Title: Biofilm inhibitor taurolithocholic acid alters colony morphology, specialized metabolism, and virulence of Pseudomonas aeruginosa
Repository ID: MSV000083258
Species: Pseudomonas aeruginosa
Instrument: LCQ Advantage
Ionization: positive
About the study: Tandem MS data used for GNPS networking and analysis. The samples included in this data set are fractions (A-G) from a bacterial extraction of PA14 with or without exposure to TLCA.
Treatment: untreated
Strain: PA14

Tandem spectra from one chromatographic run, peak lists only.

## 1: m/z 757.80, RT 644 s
238.15 (28), 248.85 (36), 264.69 (27), 266.67 (66), 280.86 (161), 282.54 (95), 298.43 (999), 312.56 (29), 325.25 (53), 326.94 (16), 340.92 (25), 342.47 (17), 344.49 (37), 354.70 (73), 356.97 (26), 358.29 (237), 372.50 (24), 414.73 (125), 428.72 (322), 445.31 (14), 502.64 (565), 518.35 (24), 562.76 (29), 587.80 (97), 738.09 (75), 741.61 (39)

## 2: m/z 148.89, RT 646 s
72.78 (51), 89.79 (21), 92.81 (42), 102.76 (97), 115.43 (69), 116.64 (999), 120.74 (109), 129.78 (32), 134.31 (100), 148.80 (660)

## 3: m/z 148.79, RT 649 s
72.71 (124), 84.81 (31), 107.13 (76), 116.59 (999), 120.94 (66), 130.75 (143), 134.45 (146), 146.67 (87), 148.66 (751)

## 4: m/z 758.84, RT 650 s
238.25 (21), 248.69 (61), 264.99 (17), 265.87 (18), 266.72 (99), 267.69 (35), 280.85 (152), 282.38 (149), 284.32 (17), 284.99 (20), 294.88 (17), 296.94 (19), 298.49 (999), 299.47 (81), 312.62 (74), 325.07 (18), 340.93 (40), 342.88 (33), 344.58 (23), 345.45 (24), 354.67 (87), 358.38 (387), 359.13 (16), 359.73 (51), 372.50 (29), 414.90 (104), 415.77 (63), 428.72 (376), 429.72 (92), 502.73 (643), 503.77 (229), 518.52 (19), 534.22 (38), 535.69 (38), 588.10 (32), 740.30 (17)

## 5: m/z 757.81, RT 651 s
236.74 (43), 238.43 (35), 251.12 (12), 266.77 (225), 281.09 (30), 282.44 (61), 296.78 (77), 297.72 (176), 298.53 (999), 312.53 (73), 324.99 (91), 341.06 (22), 342.80 (10), 344.30 (110), 354.84 (54), 358.44 (377), 368.94 (23), 370.85 (33), 372.24 (51), 414.64 (159), 428.69 (424), 429.34 (34), 432.36 (120), 460.27 (34), 502.16 (29), 502.77 (959), 587.99 (65), 598.93 (11), 640.75 (17), 680.99 (79), 693.12 (34)

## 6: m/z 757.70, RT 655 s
238.44 (58), 264.83 (74), 266.75 (128), 268.59 (15), 280.80 (206), 282.53 (40), 284.57 (43), 294.62 (13), 298.37 (999), 312.84 (25), 324.92 (14), 341.10 (57), 343.92 (51), 344.74 (42), 354.79 (180), 358.41 (379), 414.67 (30), 428.71 (562), 444.86 (12), 502.02 (53), 502.65 (547), 662.44 (92), 711.22 (73), 738.07 (62), 739.17 (24)

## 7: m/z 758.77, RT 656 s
238.60 (38), 255.70 (22), 264.95 (31), 266.72 (106), 268.62 (13), 280.77 (163), 282.42 (96), 284.69 (32), 285.76 (34), 294.90 (33), 297.50 (110), 298.49 (999), 299.54 (184), 311.60 (12), 312.43 (48), 341.94 (48), 344.18 (20), 354.84 (40), 355.79 (27), 356.44 (13), 358.37 (324), 359.50 (101), 372.00 (38), 372.63 (13), 386.70 (21), 414.80 (101), 428.60 (388), 429.25 (82), 429.86 (73), 443.84 (14), 460.49 (40), 502.71 (490), 503.61 (101), 518.65 (15), 587.77 (18), 740.75 (53)

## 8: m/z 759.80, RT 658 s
265.73 (25), 266.77 (98), 267.77 (27), 280.98 (172), 281.74 (64), 282.71 (70), 283.57 (37), 298.52 (999), 299.56 (491), 300.51 (184), 301.74 (24), 312.59 (39), 344.40 (66), 354.65 (53), 355.94 (46), 357.64 (32), 358.52 (223), 359.33 (87), 360.41 (35), 415.17 (110), 416.75 (48), 428.72 (188), 429.71 (162), 430.72 (74), 447.43 (26), 460.60 (29), 502.60 (288), 503.70 (434), 504.71 (45), 519.43 (30), 521.95 (30), 535.36 (28), 588.92 (28), 713.06 (25), 741.68 (25), 742.39 (50)

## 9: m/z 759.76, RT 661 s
265.96 (28), 266.71 (129), 267.76 (100), 280.86 (283), 282.20 (255), 283.22 (45), 298.54 (999), 299.52 (552), 300.44 (206), 312.73 (72), 326.60 (28), 341.92 (66), 342.64 (39), 344.40 (113), 345.20 (30), 354.95 (47), 357.42 (148), 358.45 (406), 359.46 (304), 360.54 (37), 385.94 (36), 414.70 (92), 415.96 (126), 428.70 (404), 429.74 (330), 430.76 (196), 446.29 (29), 447.59 (84), 502.80 (434), 503.71 (706), 504.76 (171), 534.80 (70), 538.24 (43), 589.14 (72), 597.16 (74), 741.54 (34)

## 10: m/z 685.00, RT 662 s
229.84 (48), 268.85 (37), 284.54 (44), 294.77 (91), 298.30 (35), 341.52 (27), 343.64 (39), 354.81 (347), 356.07 (24), 358.39 (317), 359.36 (488), 428.16 (71), 428.79 (999), 429.64 (782), 446.48 (26), 461.46 (38), 491.67 (163), 534.02 (168), 653.98 (30), 666.76 (131), 674.98 (40)

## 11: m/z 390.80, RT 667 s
110.09 (15), 112.39 (45), 148.91 (999), 149.56 (68), 165.74 (13), 166.68 (424), 180.93 (21), 195.45 (11), 259.41 (22), 260.46 (100), 277.04 (17), 278.61 (605)

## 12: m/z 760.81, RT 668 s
249.70 (44), 252.36 (56), 266.74 (45), 268.17 (65), 268.90 (49), 280.68 (118), 282.83 (74), 283.84 (124), 297.60 (97), 298.48 (999), 299.46 (506), 300.47 (694), 301.54 (65), 312.52 (32), 314.49 (50), 341.65 (31), 345.52 (46), 354.66 (31), 358.43 (230), 359.50 (118), 360.39 (310), 385.96 (41), 389.75 (33), 414.54 (67), 416.70 (95), 417.68 (67), 428.77 (273), 430.01 (260), 430.75 (220), 431.82 (38), 502.59 (232), 503.75 (286), 504.90 (366), 505.77 (200), 521.27 (42), 714.77 (50)

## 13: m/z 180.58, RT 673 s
82.84 (62), 104.71 (154), 108.64 (31), 110.76 (40), 119.54 (94), 122.78 (302), 138.60 (92), 148.37 (55), 162.78 (999), 166.57 (60), 180.28 (222), 180.93 (119)

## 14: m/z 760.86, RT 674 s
266.82 (84), 269.44 (129), 280.97 (168), 281.77 (145), 284.08 (65), 295.62 (66), 297.73 (98), 298.61 (999), 299.71 (446), 300.55 (351), 301.24 (55), 312.59 (47), 313.26 (42), 314.64 (53), 345.59 (32), 356.41 (89), 358.49 (164), 359.54 (65), 360.68 (155), 370.46 (38), 372.56 (136), 414.62 (90), 416.57 (59), 428.72 (259), 429.62 (121), 430.64 (485), 431.44 (39), 446.58 (40), 502.87 (268), 503.76 (218), 504.77 (821), 505.73 (145), 716.91 (33), 728.76 (48), 736.35 (57), 760.56 (115)

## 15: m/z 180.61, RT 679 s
104.97 (212), 106.92 (150), 122.64 (86), 134.95 (29), 136.90 (51), 140.66 (40), 148.02 (123), 148.80 (30), 162.65 (999), 165.03 (155)

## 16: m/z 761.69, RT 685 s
246.59 (88), 267.68 (215), 280.91 (575), 282.39 (421), 285.52 (284), 286.66 (88), 294.66 (94), 296.99 (77), 298.28 (999), 299.40 (727), 300.38 (933), 313.64 (58), 314.56 (87), 343.15 (82), 344.08 (171), 356.71 (102), 359.41 (57), 360.23 (573), 361.50 (248), 362.66 (150), 394.09 (40), 417.59 (84), 429.46 (67), 430.81 (629), 431.61 (492), 462.66 (680), 503.69 (182), 504.64 (501), 505.83 (512), 521.49 (155), 535.82 (133), 552.81 (58), 695.37 (231), 708.95 (47), 744.93 (77), 761.43 (75)

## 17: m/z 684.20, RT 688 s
208.51 (33), 238.19 (92), 266.86 (48), 284.75 (39), 298.42 (53), 315.01 (75), 330.54 (13), 354.44 (72), 358.45 (234), 426.45 (30), 428.74 (999), 444.63 (24), 446.68 (20), 492.24 (51), 645.91 (196), 664.82 (83), 666.52 (73), 684.55 (238)

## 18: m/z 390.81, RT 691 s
111.37 (16), 112.47 (50), 148.25 (15), 148.91 (999), 163.35 (27), 166.60 (441), 260.32 (152), 277.63 (10), 278.69 (892)

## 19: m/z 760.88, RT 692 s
248.62 (90), 266.84 (180), 280.73 (371), 281.92 (133), 282.79 (270), 283.71 (85), 284.67 (45), 288.77 (71), 296.58 (100), 298.50 (856), 299.72 (306), 300.50 (687), 301.55 (222), 312.28 (92), 346.81 (62), 354.94 (47), 355.86 (65), 358.25 (278), 359.35 (204), 360.64 (149), 361.68 (78), 373.63 (104), 414.50 (66), 416.77 (78), 428.76 (330), 429.74 (258), 430.65 (358), 431.90 (97), 444.54 (89), 502.20 (160), 503.22 (273), 504.74 (999), 505.53 (141), 743.54 (67), 747.83 (69), 757.07 (188)

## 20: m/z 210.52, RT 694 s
81.73 (41), 82.76 (61), 84.91 (38), 104.85 (28), 108.75 (69), 110.94 (64), 140.72 (52), 146.77 (109), 148.90 (999), 177.34 (55), 181.69 (42), 186.36 (23), 192.59 (89), 196.41 (95)

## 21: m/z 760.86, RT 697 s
266.73 (139), 280.93 (81), 282.11 (92), 283.02 (37), 284.66 (56), 286.55 (46), 295.64 (41), 297.09 (63), 298.29 (999), 299.57 (592), 300.54 (464), 301.50 (67), 312.82 (121), 315.39 (78), 330.05 (35), 343.96 (46), 344.65 (173), 345.45 (43), 354.61 (79), 356.73 (90), 358.69 (99), 360.53 (153), 361.52 (64), 392.51 (91), 414.55 (55), 416.56 (52), 429.04 (110), 429.78 (94), 430.83 (604), 462.51 (50), 502.56 (127), 503.81 (226), 504.68 (492), 505.70 (77), 515.68 (32), 742.62 (51)

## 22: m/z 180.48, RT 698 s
104.79 (100), 106.79 (111), 122.68 (174), 147.86 (45), 161.54 (49), 162.77 (999), 163.56 (261), 168.58 (22), 178.93 (20)

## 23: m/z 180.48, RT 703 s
96.72 (33), 104.92 (57), 108.72 (13), 120.89 (44), 121.55 (27), 122.77 (311), 134.61 (46), 135.57 (27), 146.75 (75), 148.52 (60), 151.62 (58), 162.66 (999), 163.71 (28), 166.54 (25), 178.50 (28), 180.12 (125), 180.77 (102)

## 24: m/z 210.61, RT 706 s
100.42 (42), 104.75 (80), 122.27 (101), 123.36 (69), 136.74 (83), 140.49 (63), 148.85 (999), 150.21 (101), 163.80 (64), 164.61 (94), 175.00 (20), 175.65 (50), 177.22 (59), 178.56 (60), 179.72 (75), 181.05 (45), 192.76 (326), 196.60 (23), 210.99 (46)

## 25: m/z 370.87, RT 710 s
234.64 (79), 239.83 (171), 242.27 (155), 257.60 (24), 284.55 (50), 312.00 (29), 326.66 (138), 333.08 (197), 342.76 (149), 346.22 (65), 354.79 (999), 356.52 (24), 370.68 (301)

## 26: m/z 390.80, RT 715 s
111.97 (16), 112.62 (27), 148.23 (27), 148.87 (999), 166.58 (327), 167.84 (22), 180.69 (27), 260.41 (177), 278.60 (530), 279.40 (17), 282.32 (10), 297.99 (17), 334.72 (60), 335.98 (32), 390.76 (60)

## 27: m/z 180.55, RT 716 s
104.72 (169), 120.88 (50), 122.51 (53), 148.06 (64), 149.39 (47), 151.50 (60), 162.68 (999), 164.02 (57), 166.44 (21), 180.76 (170)

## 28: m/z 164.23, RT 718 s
89.71 (187), 104.64 (408), 105.66 (228), 106.76 (177), 118.43 (308), 119.78 (284), 130.47 (211), 131.75 (372), 132.55 (969), 133.61 (852), 135.35 (81), 145.40 (410), 149.62 (999), 150.61 (334)

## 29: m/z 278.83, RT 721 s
148.88 (739), 149.88 (15), 162.89 (41), 168.32 (10), 191.20 (11), 200.46 (18), 203.03 (60), 203.98 (402), 204.64 (999), 220.07 (22), 222.19 (35), 222.91 (24), 260.40 (36), 266.62 (57)

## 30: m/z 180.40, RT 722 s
92.85 (49), 117.47 (74), 122.88 (176), 134.78 (100), 135.79 (104), 144.98 (63), 162.00 (140), 162.78 (999), 165.61 (92)

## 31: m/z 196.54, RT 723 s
108.35 (16), 135.13 (111), 160.54 (14), 163.55 (999), 164.48 (138), 167.43 (172), 168.61 (73), 177.75 (52), 178.62 (317), 180.12 (19), 181.23 (237), 182.59 (63)

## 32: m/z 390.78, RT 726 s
110.23 (12), 111.71 (15), 112.78 (28), 148.84 (999), 162.62 (22), 166.61 (582), 180.35 (16), 259.60 (34), 260.37 (85), 277.73 (40), 278.67 (528), 339.71 (17)

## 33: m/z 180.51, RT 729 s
78.92 (85), 105.10 (305), 108.57 (145), 119.76 (219), 121.03 (183), 122.92 (195), 134.96 (394), 162.66 (999), 163.37 (22), 166.66 (71), 168.77 (66), 178.77 (32), 180.60 (328)

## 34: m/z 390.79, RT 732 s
112.63 (25), 148.87 (999), 162.86 (39), 165.84 (20), 166.72 (432), 240.84 (12), 260.12 (172), 275.15 (21), 278.65 (510), 284.69 (27), 313.11 (24), 355.14 (15), 357.88 (12), 373.46 (25)

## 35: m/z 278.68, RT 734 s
148.77 (785), 166.70 (21), 201.05 (11), 203.85 (400), 204.55 (999), 215.62 (95), 222.62 (79), 233.18 (45), 246.45 (47)

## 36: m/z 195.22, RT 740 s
88.50 (55), 132.86 (203), 134.51 (281), 161.97 (138), 162.69 (999), 166.19 (54), 176.89 (209), 180.14 (522), 194.88 (275)

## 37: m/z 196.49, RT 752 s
94.60 (69), 97.05 (71), 118.82 (148), 122.71 (54), 135.08 (47), 150.74 (56), 160.66 (131), 163.60 (999), 164.65 (97), 174.56 (76), 177.33 (257), 178.56 (270), 180.07 (66), 181.38 (368), 182.26 (72), 185.76 (58)

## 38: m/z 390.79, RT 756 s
112.70 (22), 148.92 (999), 149.61 (33), 162.74 (26), 164.42 (12), 165.97 (34), 166.68 (910), 256.10 (11), 260.42 (185), 278.01 (19), 278.66 (749), 291.08 (17), 373.18 (16)

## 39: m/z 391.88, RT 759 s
112.51 (21), 148.89 (999), 149.87 (17), 165.53 (18), 166.68 (472), 167.72 (69), 250.90 (26), 258.90 (24), 260.43 (232), 261.35 (26), 275.14 (15), 277.61 (31), 278.63 (735), 279.62 (103), 336.82 (12)

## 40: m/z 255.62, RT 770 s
156.91 (340), 162.73 (341), 175.74 (285), 181.83 (250), 212.74 (258), 225.47 (108), 237.44 (85), 238.46 (999), 252.28 (182)
